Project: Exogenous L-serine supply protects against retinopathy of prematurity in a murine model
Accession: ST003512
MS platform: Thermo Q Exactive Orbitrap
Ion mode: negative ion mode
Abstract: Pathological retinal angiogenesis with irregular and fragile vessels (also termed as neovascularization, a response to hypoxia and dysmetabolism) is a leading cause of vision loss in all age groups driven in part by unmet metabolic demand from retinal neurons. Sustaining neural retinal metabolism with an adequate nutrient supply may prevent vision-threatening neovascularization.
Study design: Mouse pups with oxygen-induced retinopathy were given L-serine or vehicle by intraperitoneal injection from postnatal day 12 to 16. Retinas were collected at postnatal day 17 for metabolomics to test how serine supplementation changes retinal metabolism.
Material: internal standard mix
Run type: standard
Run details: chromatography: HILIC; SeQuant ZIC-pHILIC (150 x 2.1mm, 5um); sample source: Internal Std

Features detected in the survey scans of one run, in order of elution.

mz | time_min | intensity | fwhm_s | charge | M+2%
318.8571 | 18.94 | 7.0e4 | 14 | - | -
94.9623 | 19.01 | 5.1e4 | 10 | - | -
292.8906 | 19.06 | 1.7e5 | 209 | - | -
194.9386 | 19.06 | 1.4e5 | 263 | - | -
310.9011 | 19.06 | 1.2e5 | 209 | - | -
156.9429 | 19.06 | 8.8e4 | 248 | - | -
233.9232 | 19.08 | 8.1e4 | 260 | - | -
256.9601 | 19.22 | 5.2e4 | 264 | - | -
94.9958 | 19.22 | 5.0e4 | 8 | - | -
149.9932 | 19.29 | 6.8e4 | 343 | - | -
94.9623 | 19.31 | 5.0e4 | 7 | - | -
94.9626 | 19.45 | 5.5e4 | 12 | - | -
178.9825 | 19.49 | 4.4e4 | 143 | - | -
238.8907 | 19.51 | 1.1e5 | 17 | - | -
94.9627 | 19.56 | 5.4e4 | 10 | - | -
234.9204 | 19.65 | 4.9e4 | 260 | - | -
174.9535 | 19.72 | 2.0e5 | 265 | - | -
94.9961 | 19.72 | 5.3e4 | 22 | - | -
238.8907 | 19.81 | 8.8e4 | 14 | - | -
196.9931 | 19.84 | 3.9e5 | 268 | - | -
154.9460 | 19.86 | 1.7e6 | 268 | - | -
173.9562 | 19.86 | 3.2e5 | 264 | 1 | -
221.0296 | 19.86 | 4.4e4 | 264 | - | -
172.9566 | 19.93 | 3.3e6 | 268 | - | -
232.9237 | 19.93 | 5.6e5 | 261 | - | -
94.9622 | 19.93 | 5.4e4 | 14 | - | -
83.0239 | 19.98 | 1.1e5 | 33 | - | -
94.9628 | 19.98 | 5.4e4 | 15 | - | -
94.9961 | 20.04 | 5.4e4 | 30 | - | -
166.9825 | 20.07 | 3.4e5 | 270 | - | -
238.8907 | 20.07 | 8.2e4 | 23 | - | -
155.9456 | 20.09 | 1.5e5 | 264 | - | -
94.9623 | 20.09 | 5.4e4 | 11 | - | -
238.8907 | 20.43 | 6.1e4 | 79 | - | -
94.9627 | 20.48 | 5.1e4 | 8 | - | -
134.9718 | 20.57 | 5.3e4 | 260 | - | -
94.9961 | 20.59 | 5.3e4 | 26 | - | -
94.9629 | 20.71 | 4.6e4 | 6 | - | -
94.9625 | 20.80 | 5.1e4 | 29 | - | -
94.9963 | 21.12 | 5.3e4 | 10 | - | -
94.9628 | 21.15 | 5.1e4 | 21 | - | -
162.9588 | 21.19 | 1.2e5 | 57 | - | -
188.9381 | 21.19 | 8.2e4 | 55 | - | -
228.9308 | 21.28 | 1.0e5 | 54 | - | -
94.9958 | 21.35 | 5.2e4 | 10 | - | -
94.9623 | 21.40 | 5.0e4 | 17 | - | -
94.9626 | 21.47 | 4.7e4 | 21 | - | -
236.8601 | 21.58 | 5.9e4 | 12 | - | -
342.8245 | 21.58 | 5.2e4 | 12 | - | -
160.9481 | 21.61 | 3.0e5 | 47 | 1 | 7
116.9582 | 21.65 | 8.3e5 | 42 | 1 | 6
95.9844 | 21.65 | 1.9e5 | 40 | - | -
139.9742 | 21.65 | 7.5e4 | 40 | - | -
198.9040 | 21.65 | 4.4e4 | 29 | - | -
72.9685 | 21.68 | 9.9e4 | 37 | - | -
220.8861 | 21.74 | 2.3e5 | 33 | - | -
260.8788 | 21.74 | 1.0e5 | 58 | - | -
326.8506 | 21.74 | 7.1e4 | 61 | - | -
204.9120 | 21.79 | 9.0e5 | 17 | 1 | 6
138.9401 | 21.79 | 4.1e5 | 19 | - | -
178.9327 | 21.79 | 3.4e5 | 17 | - | -
144.9741 | 21.79 | 2.0e5 | 26 | - | -
334.8952 | 21.79 | 8.9e4 | 15 | - | -
400.8670 | 21.79 | 5.7e4 | 15 | - | -
159.0081 | 21.79 | 4.9e4 | 25 | - | -
162.9587 | 21.81 | 1.3e6 | 14 | 1 | 1
122.9662 | 21.81 | 1.0e6 | 14 | 1 | 1
100.9843 | 21.81 | 9.8e5 | 22 | 1 | 1
188.9381 | 21.81 | 8.3e5 | 14 | 1 | 1
228.9308 | 21.81 | 5.4e5 | 14 | 1 | 1
166.9560 | 21.81 | 4.3e5 | 14 | 1 | 1
244.9048 | 21.81 | 4.0e5 | 17 | 1 | 7
182.9301 | 21.81 | 2.9e5 | 19 | 1 | 6
310.8766 | 21.81 | 1.7e5 | 19 | 1 | 8
294.9026 | 21.81 | 1.1e5 | 14 | 1 | -
268.9234 | 21.81 | 7.7e4 | 14 | - | -
184.9667 | 21.84 | 1.9e5 | 18 | 1 | -
140.9768 | 21.84 | 1.4e5 | 17 | - | -
350.8692 | 21.84 | 9.9e4 | 28 | 1 | 5
416.8409 | 21.86 | 9.8e4 | 21 | - | -
432.8148 | 21.93 | 4.9e4 | 43 | - | -
106.0397 | 21.97 | 4.7e5 | 66 | 1 | 1
107.0350 | 21.97 | 1.6e5 | 24 | 1 | -
109.0394 | 21.97 | 6.2e4 | 68 | - | -
366.8432 | 22.07 | 5.2e4 | 50 | - | -
94.9961 | 22.32 | 4.7e4 | 10 | - | -
145.0969 | 22.41 | 5.1e5 | 21 | 1 | -
153.1111 | 22.46 | 1.5e5 | 19 | - | -
94.9958 | 22.46 | 4.7e4 | 8 | - | -
95.9844 | 22.48 | 4.4e4 | 7 | - | -
94.9622 | 22.51 | 4.9e4 | 8 | - | -
114.9350 | 22.58 | 1.3e5 | 8 | - | -
131.0813 | 22.58 | 5.1e4 | 21 | - | -
173.1031 | 22.62 | 2.3e5 | 22 | 1 | -
183.1114 | 22.64 | 2.5e5 | 21 | - | -
138.0921 | 22.67 | 4.3e4 | 21 | - | -
94.9961 | 22.69 | 5.1e4 | 12 | - | -
94.9956 | 22.74 | 4.5e4 | 11 | - | -
94.9627 | 22.83 | 5.2e4 | 14 | - | -
114.9350 | 22.94 | 1.3e5 | 32 | - | -
194.9385 | 22.97 | 4.5e4 | 15 | - | -
94.9960 | 22.99 | 5.4e4 | 14 | - | -
123.9007 | 23.04 | 3.2e5 | 5 | - | -
132.8664 | 23.04 | 2.6e5 | 5 | - | -
134.8635 | 23.04 | 1.3e5 | 8 | - | -
89.0231 | 23.04 | 9.6e4 | 5 | - | -
125.8989 | 23.04 | 9.0e4 | 5 | - | -
133.0129 | 23.04 | 7.6e4 | 5 | - | -
128.0339 | 23.04 | 6.9e4 | 8 | - | -
96.9588 | 23.04 | 6.4e4 | 5 | - | -
165.0180 | 23.04 | 6.2e4 | 5 | - | -
124.0060 | 23.04 | 5.8e4 | 5 | - | -
95.9844 | 23.04 | 5.7e4 | 5 | - | -
125.8977 | 23.04 | 5.5e4 | 5 | - | -
94.9623 | 23.15 | 5.4e4 | 15 | - | -
94.9628 | 23.22 | 5.2e4 | 8 | - | -
94.9962 | 23.27 | 5.3e4 | 11 | - | -
194.9386 | 23.29 | 7.6e4 | 19 | - | -
94.9957 | 23.31 | 4.6e4 | 11 | - | -
94.9627 | 23.47 | 5.3e4 | 7 | - | -
94.9959 | 23.61 | 5.8e4 | 19 | - | -
94.9629 | 23.89 | 5.5e4 | 14 | - | -
94.9961 | 23.91 | 5.6e4 | 12 | - | -
94.9957 | 23.98 | 5.1e4 | 4 | - | -
94.9628 | 24.05 | 5.7e4 | 19 | - | -
94.9958 | 24.12 | 5.8e4 | 17 | - | -
94.9958 | 24.32 | 6.0e4 | 14 | - | -
94.9623 | 24.39 | 5.9e4 | 14 | - | -
94.9963 | 24.48 | 5.8e4 | 18 | - | -
94.9629 | 24.48 | 5.2e4 | 5 | - | -
94.9623 | 24.53 | 5.8e4 | 7 | - | -
94.9958 | 24.58 | 6.0e4 | 12 | - | -
94.9626 | 25.03 | 5.9e4 | 32 | - | -
94.9961 | 25.22 | 6.1e4 | 25 | - | -
109.0394 | 25.26 | 1.0e5 | 149 | - | -
83.0239 | 25.26 | 9.0e4 | 141 | - | -
94.9628 | 25.26 | 5.5e4 | 11 | - | -
94.9957 | 25.40 | 5.5e4 | 10 | - | -
132.0554 | 25.47 | 4.8e4 | 145 | - | -
94.9622 | 25.51 | 6.2e4 | 11 | - | -
94.9960 | 25.63 | 6.1e4 | 16 | - | -
94.9962 | 25.72 | 6.2e4 | 7 | - | -
94.9629 | 25.76 | 6.1e4 | 16 | - | -
76.9688 | 25.81 | 1.1e6 | 496 | - | -
94.9958 | 25.86 | 6.3e4 | 22 | - | -
94.9623 | 25.97 | 6.2e4 | 18 | - | -
106.0397 | 26.11 | 6.3e5 | 149 | - | -
107.0350 | 26.11 | 1.8e5 | 142 | - | -
122.0346 | 26.11 | 4.3e4 | 71 | - | -
94.9960 | 26.24 | 6.3e4 | 8 | - | -
94.9628 | 26.36 | 6.3e4 | 23 | - | -
116.9582 | 26.40 | 2.1e5 | 5 | - | -
132.8665 | 26.40 | 1.5e5 | 4 | - | -
123.9007 | 26.40 | 1.1e5 | 7 | - | -
134.8634 | 26.40 | 6.3e4 | 5 | - | -
94.9963 | 26.45 | 6.2e4 | 8 | - | -
94.9623 | 26.52 | 6.0e4 | 8 | - | -
94.9627 | 26.65 | 6.0e4 | 23 | - | -
94.9961 | 26.95 | 6.1e4 | 16 | - | -
94.9962 | 27.13 | 6.0e4 | 29 | - | -
94.9624 | 27.34 | 6.2e4 | 22 | - | -
94.9628 | 27.45 | 5.4e4 | 6 | - | -
94.9963 | 27.48 | 5.0e4 | 7 | - | -
94.9958 | 27.54 | 6.3e4 | 7 | - | -
94.9962 | 27.75 | 6.1e4 | 12 | - | -
178.9824 | 27.75 | 4.6e4 | 354 | - | -
76.9688 | 27.91 | 1.2e6 | 147 | - | -
94.9959 | 28.02 | 6.3e4 | 11 | - | -
94.9959 | 28.14 | 6.2e4 | 14 | - | -
94.9622 | 28.37 | 6.2e4 | 26 | - | -
94.9627 | 28.50 | 6.3e4 | 11 | - | -
76.9688 | 28.57 | 1.2e6 | 41 | - | -
123.9007 | 28.62 | 9.3e4 | 5 | - | -
132.8665 | 28.62 | 4.9e4 | 6 | - | -
208.9334 | 28.64 | 5.7e4 | 6 | - | -
116.9583 | 28.64 | 5.5e4 | 6 | - | -
94.9964 | 28.71 | 5.7e4 | 12 | - | -
94.9959 | 28.89 | 6.3e4 | 37 | - | -
94.9623 | 29.07 | 5.9e4 | 6 | - | -
94.9961 | 29.14 | 6.0e4 | 8 | - | -
94.9957 | 29.26 | 5.9e4 | 11 | - | -
94.9626 | 29.28 | 6.3e4 | 15 | - | -
94.9963 | 29.48 | 6.3e4 | 19 | - | -
94.9627 | 29.51 | 5.9e4 | 11 | - | -
94.9958 | 29.69 | 6.3e4 | 26 | - | -
94.9630 | 29.76 | 4.7e4 | 7 | - | -
94.9624 | 29.85 | 6.4e4 | 9 | - | -
